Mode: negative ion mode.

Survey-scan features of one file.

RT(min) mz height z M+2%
0.86 259.027 1.0e2 - -
0.88 603.011 1.4e2 - -
0.88 504.765 1.1e2 - -
0.89 368.836 1.2e2 - -
0.89 165.045 8.8e1 - -
0.89 107.997 7.7e1 - -
0.90 566.053 9.7e1 - -
0.91 316.746 1.3e2 - -
0.92 565.052 5.2e2 - -
0.92 606.076 1.7e2 - -
0.93 232.896 3.2e2 - -
0.93 641.005 1.0e2 - -
0.94 404.106 1.7e3 - -
0.94 575.018 6.1e2 - -
0.94 1297.211 3.0e2 1 39
0.94 405.115 2.9e2 - -
0.94 955.090 2.2e2 - -
0.94 737.081 1.6e2 - -
0.94 378.097 1.6e2 - -
0.94 702.096 9.7e1 - -
0.95 439.081 4.5e3 - -
0.95 781.206 1.9e3 1 -
0.95 601.138 1.5e3 1 -
0.95 566.159 1.2e3 1 -
0.95 1161.280 1.0e3 1 26
0.95 377.089 9.4e2 - -
0.95 175.026 8.9e2 - -
0.95 440.095 7.7e2 - -
0.95 390.051 6.0e2 - -
0.95 683.229 5.8e2 1 -
0.95 819.157 5.5e2 - -
0.95 943.260 4.7e2 - -
0.95 917.138 4.6e2 1 -
0.95 1123.331 4.5e2 - -
0.95 242.083 4.0e2 - -
0.95 379.088 3.7e2 - -
0.95 337.081 2.8e2 - -
0.95 517.148 2.6e2 - -
0.95 503.167 2.6e2 1 -
0.95 209.072 2.5e2 - -
0.95 1259.263 2.4e2 - -
0.95 1004.223 2.3e2 1 -
0.95 882.169 1.9e2 - -
0.95 437.054 1.7e2 - -
0.95 920.107 1.6e2 - -
0.95 422.030 1.5e2 - -
0.95 821.157 1.4e2 - -
0.95 643.172 1.3e2 - -
0.95 913.270 1.3e2 - -
0.95 667.110 1.0e2 - -
0.95 452.044 1.0e2 - -
0.95 323.037 9.9e1 - -
0.95 577.017 9.1e1 - -
0.95 267.076 8.2e1 - -
0.95 1263.241 7.8e1 - -
0.96 436.044 7.8e2 - -
0.96 115.005 3.3e2 - -
0.96 342.119 2.4e2 - -
0.96 179.059 1.8e2 - -
0.96 760.082 1.3e2 - -
0.96 189.008 1.2e2 - -
0.96 866.097 9.4e1 - -
0.96 492.000 8.3e1 - -
0.97 341.111 1.1e3 - -
0.97 488.994 1.1e2 - -
0.97 710.948 1.2e2 - -
0.98 133.016 2.2e2 - -
0.98 523.968 2.2e2 - -
0.99 659.901 8.8e1 - -
1.01 612.958 8.1e1 - -
1.03 659.890 9.0e1 - -
1.05 566.053 8.0e1 - -
1.15 503.169 1.2e2 1 -
1.18 601.141 7.9e1 - -
1.31 422.031 9.5e1 - -
1.33 337.084 1.6e2 - -
1.33 392.053 8.2e1 - -
1.34 272.094 8.5e1 - -
1.42 360.017 3.7e2 - -
1.42 288.070 9.4e1 - -
1.42 786.024 9.4e1 - -
1.43 359.018 4.3e2 - -
1.43 703.064 1.1e2 - -
1.44 359.014 4.5e2 - -
1.44 733.080 2.2e2 - -
1.44 307.086 1.7e2 - -
1.44 667.077 1.7e2 - -
1.44 748.033 1.0e2 - -
1.44 703.074 9.6e1 - -
1.44 210.092 9.1e1 - -
1.45 306.078 8.9e2 1 10
1.45 272.092 2.7e2 - -
1.45 666.079 2.5e2 1 -
1.45 344.038 2.0e2 - -
1.45 254.083 1.5e2 - -
1.45 651.119 1.0e2 - -
1.45 143.049 9.4e1 - -
1.46 748.040 1.1e2 1 -
1.46 1054.161 9.0e1 - -
1.46 128.037 9.0e1 - -
1.46 735.082 8.1e1 - -
1.46 695.126 8.0e1 - -
1.47 1084.176 1.4e2 1 40
1.49 540.058 2.6e2 1 -
1.49 457.970 8.3e1 - -
1.61 436.046 5.5e2 1 20
1.64 755.021 8.7e1 - -
1.67 785.031 3.4e2 - -
1.68 360.030 4.4e2 - -
1.68 358.023 2.1e3 - -
1.68 359.035 4.9e2 - -
1.68 787.032 1.3e2 1 17
1.68 799.995 1.2e2 - -
1.69 786.037 9.2e1 - -
1.71 389.045 1.2e3 - -
1.71 556.970 1.0e2 - -
1.71 259.020 9.0e1 - -
1.71 799.063 8.2e1 - -
1.72 388.024 3.2e3 - -
1.72 815.042 4.8e2 1 35
1.72 830.003 1.6e2 1 31
1.72 388.518 1.0e2 - -
1.72 777.087 8.4e1 - -
1.72 468.002 7.8e1 - -
1.73 390.042 1.0e3 1 -
1.83 330.124 1.0e2 - -
1.86 763.220 1.7e2 1 -
1.88 765.235 1.0e2 - -
1.89 611.148 7.0e2 1 15
1.91 513.152 1.1e2 - -
1.97 515.165 1.5e2 - -
1.97 645.190 7.9e1 - -
1.97 763.217 1.7e2 - -
2.01 450.058 1.3e3 1 20
2.01 647.211 1.4e2 - -
2.05 685.183 9.6e1 - -
2.12 402.057 5.0e2 1 -
2.19 340.133 1.2e2 - -
2.21 303.078 9.9e1 - -
2.21 436.045 8.6e1 1 -
2.25 470.966 2.1e2 - -
2.26 784.056 1.9e2 - -
2.27 1177.070 1.2e2 - -
2.27 1170.075 1.0e2 - -
2.27 771.058 9.8e1 - -
2.27 1171.068 9.6e2 - -
2.27 905.010 1.9e2 - -
2.27 1544.123 1.2e2 1 99
2.27 1156.107 1.2e2 - -
2.28 745.097 4.1e3 1 26
2.28 452.004 3.9e3 1 16
2.28 372.001 3.7e3 - -
2.28 373.028 3.7e3 - -
2.28 374.032 3.5e3 - -
2.28 372.487 3.0e3 - -
2.28 372.641 2.9e3 - -
2.28 372.331 1.8e3 - -
2.28 825.055 1.2e3 - -
2.28 372.895 8.9e2 - -
2.28 665.142 7.9e2 1 20
2.28 130.036 6.7e2 1 6
2.28 373.270 6.3e2 - -
2.28 373.620 5.5e2 - -
2.28 374.609 5.2e2 - -
2.28 1118.152 4.3e2 1 40
2.28 827.058 3.8e2 - -
2.28 531.965 3.4e2 1 20
2.28 274.995 3.2e2 - -
2.28 373.437 3.0e2 - -
2.28 241.007 2.9e2 - -
2.28 290.990 2.2e2 - -
2.28 1198.113 1.8e2 - -
2.28 534.106 1.5e2 1 -
2.28 877.974 1.3e2 - -
2.28 320.965 1.2e2 - -
2.28 790.158 9.9e1 - -
2.28 292.094 9.6e1 - -
2.28 260.024 8.2e1 - -
2.28 194.016 8.1e1 - -
2.28 1251.040 8.0e1 1 87
2.29 1172.073 1.4e3 1 52
2.29 259.017 6.5e2 - -
2.29 1142.117 2.0e2 1 46
2.29 195.036 1.6e2 - -
2.29 209.996 1.4e2 - -
2.29 227.028 1.4e2 - -
2.29 878.976 1.4e2 1 45
2.29 895.990 1.3e2 - -
2.29 614.057 1.1e2 - -
2.29 1515.171 9.6e1 - -
2.30 798.009 1.3e3 1 26
2.30 769.064 4.3e2 1 -
2.30 896.988 1.2e2 - -
2.30 373.674 9.0e1 - -
2.31 783.055 5.7e2 1 -
2.31 1282.224 4.9e2 1 45
2.31 767.081 3.8e2 1 -
2.31 718.055 2.4e2 1 -
2.31 796.010 1.1e2 1 -
2.32 909.170 5.4e2 1 -
2.33 536.120 2.1e2 - -
2.33 470.968 2.1e2 - -
2.37 538.133 4.1e2 1 -
2.39 464.075 1.0e3 1 21
2.41 224.060 2.0e2 - -
2.43 208.065 8.8e1 - -
2.44 341.097 2.1e2 1 -
2.46 303.077 2.1e2 - -
2.52 450.061 1.3e2 1 -
2.53 432.007 7.7e1 - -
2.58 406.033 8.8e2 1 23
2.58 463.053 4.7e2 1 16
2.58 479.046 3.1e2 1 -
2.59 477.032 3.0e2 1 -
2.59 422.031 1.7e2 - -
2.66 382.107 1.5e2 - -
2.66 413.994 9.8e1 - -
2.67 316.081 3.0e2 1 -
2.67 415.002 9.0e1 - -
2.68 322.096 1.0e2 - -
2.69 450.061 2.8e2 - -
2.76 138.060 8.3e1 - -
2.80 504.092 9.7e1 - -
2.84 404.009 1.5e2 - -
2.87 478.081 3.4e3 - -
2.87 479.094 9.3e2 - -
2.87 480.091 8.8e2 1 -
2.87 577.009 1.7e2 - -
2.87 414.096 1.1e2 - -
2.93 372.047 8.6e1 - -
2.95 432.104 1.5e2 - -
2.97 727.201 2.2e2 - -
2.98 387.066 1.0e3 - -
2.98 388.063 7.7e2 1 4
2.98 484.981 1.7e2 - -
3.13 518.969 2.1e2 - -
3.14 422.052 1.2e3 1 -
3.14 421.058 1.2e3 - -
3.14 436.045 8.5e2 1 18
3.15 508.101 2.6e2 - -
3.15 797.105 8.6e1 - -
3.16 323.136 1.0e3 1 -
3.16 700.197 8.4e1 - -
3.16 372.051 8.0e1 - -
3.21 285.066 3.4e2 - -
3.21 161.084 8.3e1 - -
3.22 203.087 7.9e1 - -
3.31 343.074 8.0e1 - -
3.39 591.031 3.5e2 - -
3.39 494.108 3.0e3 - -
3.39 428.110 4.1e2 1 11
3.39 492.637 3.8e2 - -
3.39 492.445 3.5e2 - -
3.39 985.223 3.0e2 - -
3.39 496.114 2.2e2 - -
3.39 1038.138 1.6e2 - -
3.39 1487.211 1.3e2 - -
3.40 940.173 1.0e3 1 29
3.40 993.087 3.3e2 - -
3.40 572.071 3.0e2 - -
3.40 1442.155 2.1e2 - -
3.40 860.217 1.8e2 - -
3.40 995.084 1.5e2 1 -
3.40 962.156 1.1e2 - -
3.40 574.068 8.9e1 - -
3.41 447.559 2.1e3 - -
3.41 447.699 2.0e3 - -
3.41 447.374 1.4e3 - -
3.41 815.164 7.3e2 1 26
3.41 895.123 5.9e2 1 31
3.41 917.105 2.2e2 1 83
3.41 927.115 1.5e2 1 -
3.41 1397.117 1.4e2 1 66
3.41 933.079 1.3e2 - -
3.41 448.396 1.3e2 - -
3.41 448.575 1.2e2 - -
3.41 445.043 9.6e1 - -
3.41 576.117 9.1e1 - -
3.41 248.851 8.5e1 - -
3.42 948.036 5.0e2 1 34
3.42 450.061 4.6e2 - -
3.42 479.054 4.0e2 1 -
3.42 388.078 3.1e2 - -
3.42 527.020 2.8e2 - -
3.42 463.061 2.0e2 - -
3.42 1396.121 8.3e1 - -
3.45 451.059 3.2e2 1 15
3.45 223.066 3.0e2 - -
3.53 388.078 5.4e2 1 13
3.57 446.119 1.4e2 - -
3.57 755.212 1.1e2 - -
3.70 508.105 1.5e2 1 15
3.74 739.214 2.3e3 1 10
3.74 838.145 1.4e2 1 -
3.74 1133.326 8.5e1 - -
3.75 1085.312 8.4e1 1 -
3.77 444.004 9.2e1 - -
3.80 435.075 8.3e2 - -
3.80 436.067 8.1e2 - -
3.81 450.062 9.1e2 1 18
3.81 520.983 1.5e2 - -
3.82 423.071 1.1e3 - -
3.82 424.067 7.9e2 - -
3.83 861.103 2.1e2 - -
3.84 501.085 9.5e1 - -
3.84 808.185 7.8e1 1 -
3.85 386.121 1.2e3 - -
3.85 205.050 1.1e3 - -
3.85 223.063 8.9e2 - -
3.85 824.154 6.2e2 1 20
3.85 530.042 4.9e2 - -
3.85 247.065 4.1e2 1 -
3.85 387.130 3.0e2 - -
3.85 871.169 2.7e2 1 -
3.85 1211.287 2.3e2 - -
3.85 206.060 2.1e2 - -
3.85 265.078 1.6e2 - -
3.85 164.051 1.5e2 - -
3.85 325.098 1.5e2 - -
3.85 224.071 1.3e2 - -
3.85 771.233 8.8e1 - -
3.85 769.223 7.7e1 - -
3.86 531.049 3.2e2 - -
3.86 190.030 2.7e2 - -
3.86 551.183 2.6e2 - -
3.88 431.200 1.3e2 - -
3.90 231.065 1.1e3 - -
3.90 233.075 1.4e2 - -
3.91 232.077 2.6e2 - -
3.93 479.069 1.4e3 1 37
3.93 875.183 1.3e2 1 -
3.93 1008.057 1.3e2 - -
3.94 509.061 3.8e2 1 23
3.94 575.987 2.8e2 - -
3.94 493.064 2.1e2 1 -
3.94 873.164 1.8e2 - -
3.94 955.140 1.3e2 - -
3.94 525.056 9.2e1 - -
3.94 874.181 8.2e1 - -
3.95 493.070 1.8e2 - -
3.96 506.130 2.0e2 - -
3.96 389.132 1.7e2 - -
3.97 551.183 1.1e2 1 -
3.98 385.117 1.0e3 1 5
3.98 609.152 3.5e2 1 -
3.98 223.066 2.4e2 1 -
3.98 205.055 2.2e2 - -
3.99 484.041 1.3e2 1 -
4.00 519.194 1.6e2 - -
4.01 667.199 9.1e1 1 -
4.03 431.197 4.9e2 - -
4.03 484.108 1.3e2 - -
4.03 433.208 1.0e2 - -
4.03 797.331 9.1e1 1 -
4.04 389.129 1.2e2 - -
4.05 369.087 4.9e2 1 -
4.11 755.209 1.4e2 - -
4.15 551.187 8.5e1 - -
4.15 1341.355 1.1e2 1 -
4.17 369.088 2.4e2 - -
4.17 352.108 1.3e2 - -
4.18 460.137 8.3e1 - -
4.20 659.126 1.4e2 - -
4.21 513.215 1.2e2 - -
4.27 593.150 3.5e3 - -
4.27 594.161 1.2e3 1 -
4.27 692.072 1.6e2 - -
4.27 693.076 1.4e2 - -
4.27 647.073 8.0e1 - -
4.27 322.099 1.9e2 - -
4.28 402.096 2.8e2 - -
4.28 915.281 7.9e1 1 -
4.29 420.041 1.4e2 1 -
4.29 235.124 8.3e1 - -
4.33 535.201 1.5e2 1 -
4.33 581.193 1.0e2 - -
4.34 623.166 1.3e2 1 -
4.35 436.079 4.3e2 1 -
4.38 753.231 3.3e2 1 -
4.39 530.113 1.1e2 - -
4.39 385.192 2.2e2 - -
4.39 475.177 1.1e2 - -
4.39 431.198 8.0e1 - -
4.42 402.095 4.4e2 1 -
4.45 521.211 7.7e1 1 -
4.48 813.324 1.4e2 1 -
4.48 797.331 1.3e2 - -
4.52 480.072 6.4e2 1 -
4.52 509.062 1.4e2 - -
4.53 478.071 1.2e3 - -
4.53 446.049 1.1e3 - -
4.53 447.057 8.0e2 - -
4.53 479.069 7.9e2 - -
4.53 575.986 2.0e2 - -
4.53 547.016 9.3e1 - -
4.54 448.072 2.6e3 - -
4.54 449.083 6.5e2 - -
4.54 450.079 5.7e2 1 -
4.55 464.077 7.6e2 1 19
4.57 431.196 8.5e2 1 6
